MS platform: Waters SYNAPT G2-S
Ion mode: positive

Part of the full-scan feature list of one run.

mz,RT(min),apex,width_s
342.191,6.89,7.9e2,6
454.145,6.89,5.7e2,12
182.092,6.89,5.4e2,18
362.217,6.91,1.2e3,8
610.318,6.91,9.6e2,9
611.183,6.91,5.9e2,6
199.118,6.91,5.5e2,10
278.102,6.91,5.0e2,5
158.081,6.92,2.3e3,18
291.145,6.92,1.4e3,5
149.027,6.94,2.2e3,10
276.155,6.94,5.2e2,6
333.115,6.94,5.2e2,20
152.034,6.96,2.3e3,6
166.053,6.96,1.8e3,10
188.036,6.96,5.5e2,6
171.065,6.99,2.4e3,6
347.097,6.99,1.8e3,6
547.105,6.99,1.8e3,8
531.130,6.99,1.3e3,7
383.048,6.99,8.5e2,11
235.111,6.99,7.9e2,7
311.074,6.99,6.4e2,8
519.115,7.02,2.4e3,10
281.113,7.02,1.7e3,6
173.092,7.02,1.4e3,39
132.012,7.02,1.1e3,7
243.066,7.02,9.6e2,5
235.106,7.02,7.5e2,6
247.075,7.02,7.2e2,22
341.048,7.02,5.1e2,8
185.129,7.02,4.8e2,11
275.070,7.04,2.6e3,22
491.099,7.04,2.4e3,5
422.101,7.04,2.3e3,10
514.534,7.04,1.7e3,159
475.125,7.04,1.5e3,17
367.075,7.04,9.5e2,12
174.076,7.04,8.0e2,7
179.049,7.04,7.2e2,8
271.059,7.04,7.0e2,6
409.073,7.04,6.4e2,5
393.100,7.04,6.4e2,11
350.171,7.04,5.8e2,6
210.113,7.06,8.6e2,7
338.173,7.06,6.9e2,5
238.072,7.06,5.6e2,11
628.188,7.06,5.2e2,5
126.055,7.07,2.3e3,17
296.066,7.07,1.8e3,9
140.107,7.07,8.5e2,9
147.077,7.07,7.9e2,10
289.139,7.07,7.6e2,8
132.102,7.07,7.1e2,18
311.121,7.07,7.1e2,6
271.130,7.07,5.9e2,10
834.236,7.09,9.1e2,6
738.378,7.09,7.5e2,7
459.475,7.09,5.9e2,15
293.080,7.09,5.7e2,10
256.080,7.09,5.5e2,12
242.085,7.09,4.9e2,13
226.156,7.09,4.8e2,12
327.095,7.09,4.7e2,4
189.033,7.11,1.6e3,10
254.069,7.11,8.7e2,7
351.102,7.11,7.6e2,19
236.060,7.11,6.2e2,8
187.108,7.12,2.4e3,8
362.217,7.12,1.7e3,8
141.102,7.12,9.2e2,7
162.055,7.12,7.5e2,9
114.066,7.12,5.6e2,30
109.029,7.12,5.2e2,16
379.121,7.14,2.1e3,17
395.095,7.14,1.3e3,17
332.207,7.14,9.7e2,8
156.077,7.14,8.6e2,16
143.034,7.14,7.5e2,24
345.177,7.14,6.2e2,8
357.165,7.14,4.8e2,5
282.153,7.16,1.9e3,9
110.071,7.16,9.6e2,16
302.180,7.16,9.0e2,6
229.130,7.16,8.3e2,16
153.066,7.16,7.2e2,12
318.164,7.16,6.4e2,14
126.103,7.18,2.2e3,12
109.076,7.18,2.1e3,15
332.095,7.18,1.3e3,12
253.153,7.18,1.2e3,4
128.071,7.18,1.2e3,19
191.103,7.18,1.1e3,17
331.161,7.18,9.5e2,21
147.044,7.18,7.6e2,12
348.069,7.18,7.4e2,11
326.171,7.19,2.3e3,6
393.169,7.19,1.6e3,7
210.076,7.19,1.2e3,6
330.192,7.19,1.0e3,11
313.139,7.19,7.5e2,5
133.062,7.19,6.3e2,15
296.160,7.21,2.5e3,7
247.129,7.21,1.6e3,9
201.124,7.21,1.2e3,7
132.012,7.21,9.5e2,6
175.083,7.21,7.8e2,14
192.033,7.21,7.2e2,7
244.119,7.21,6.1e2,3
429.079,7.21,5.3e2,17
324.129,7.23,1.1e3,19
279.134,7.23,1.0e3,7
627.315,7.23,6.1e2,10
199.145,7.23,5.1e2,13
172.072,7.23,4.9e2,22
342.139,7.24,1.8e3,15
256.082,7.24,8.4e2,11
239.139,7.24,8.1e2,7
360.150,7.26,1.9e3,18
302.087,7.26,1.6e3,9
377.146,7.26,1.1e3,7
227.092,7.26,1.0e3,7
346.123,7.26,8.8e2,6
175.145,7.26,8.6e2,9
267.725,7.26,7.3e2,21
167.070,7.26,6.9e2,11
293.082,7.26,5.6e2,9
459.088,7.26,5.1e2,18
267.499,7.26,5.0e2,7
416.153,7.26,4.8e2,9
305.090,7.29,2.0e3,8
289.116,7.29,1.5e3,8
254.069,7.29,9.2e2,6
138.022,7.29,6.6e2,25
221.020,7.29,5.6e2,7
438.197,7.29,5.5e2,25
524.238,7.31,2.1e3,6
317.161,7.31,2.0e3,18
127.039,7.31,2.0e3,20
280.092,7.31,1.9e3,10
184.073,7.31,1.8e3,9
267.633,7.31,9.2e2,20
324.105,7.31,7.2e2,14
267.699,7.31,6.9e2,10
267.586,7.31,6.3e2,11
267.556,7.31,5.3e2,10
267.095,7.31,5.3e2,5
267.470,7.31,5.2e2,16
426.198,7.32,8.0e2,19
233.149,7.34,2.0e3,6
442.099,7.34,1.1e3,7
289.091,7.34,1.0e3,18
267.687,7.34,7.8e2,8
292.103,7.36,1.7e3,7
185.056,7.36,6.4e2,7
121.029,7.36,6.3e2,16
267.616,7.36,5.2e2,11
197.045,7.36,5.1e2,20
330.192,7.38,1.7e3,5
761.219,7.38,8.6e2,63
171.113,7.38,8.5e2,8
611.185,7.38,7.9e2,27
147.113,7.38,7.8e2,6
162.076,7.38,6.7e2,19
196.061,7.38,6.3e2,8
179.034,7.38,6.0e2,11
179.071,7.38,5.7e2,6
197.081,7.39,8.6e2,8
408.149,7.39,8.4e2,7
167.034,7.39,7.7e2,19
276.193,7.39,6.3e2,8
275.093,7.39,6.1e2,13
758.220,7.41,2.4e3,61
208.027,7.41,8.0e2,6
212.093,7.41,5.1e2,7
267.405,7.41,5.1e2,10
626.314,7.43,2.2e3,8
377.145,7.43,1.1e3,5
357.213,7.43,7.0e2,13
239.139,7.43,6.8e2,6
134.096,7.43,6.5e2,7
267.503,7.43,6.2e2,8
190.018,7.43,6.1e2,6
267.224,7.43,5.6e2,7
326.134,7.43,5.2e2,6
267.664,7.43,5.0e2,5
456.153,7.43,4.8e2,7
154.087,7.44,1.8e3,20
262.104,7.44,1.1e3,6
267.562,7.44,6.4e2,14
221.128,7.44,5.5e2,9
267.714,7.46,1.3e3,10
180.102,7.46,1.1e3,11
128.107,7.46,8.9e2,35
267.699,7.46,8.4e2,4
267.607,7.46,8.3e2,7
164.107,7.46,7.4e2,14
110.096,7.46,7.4e2,8
267.621,7.46,7.0e2,5
272.043,7.46,6.4e2,10
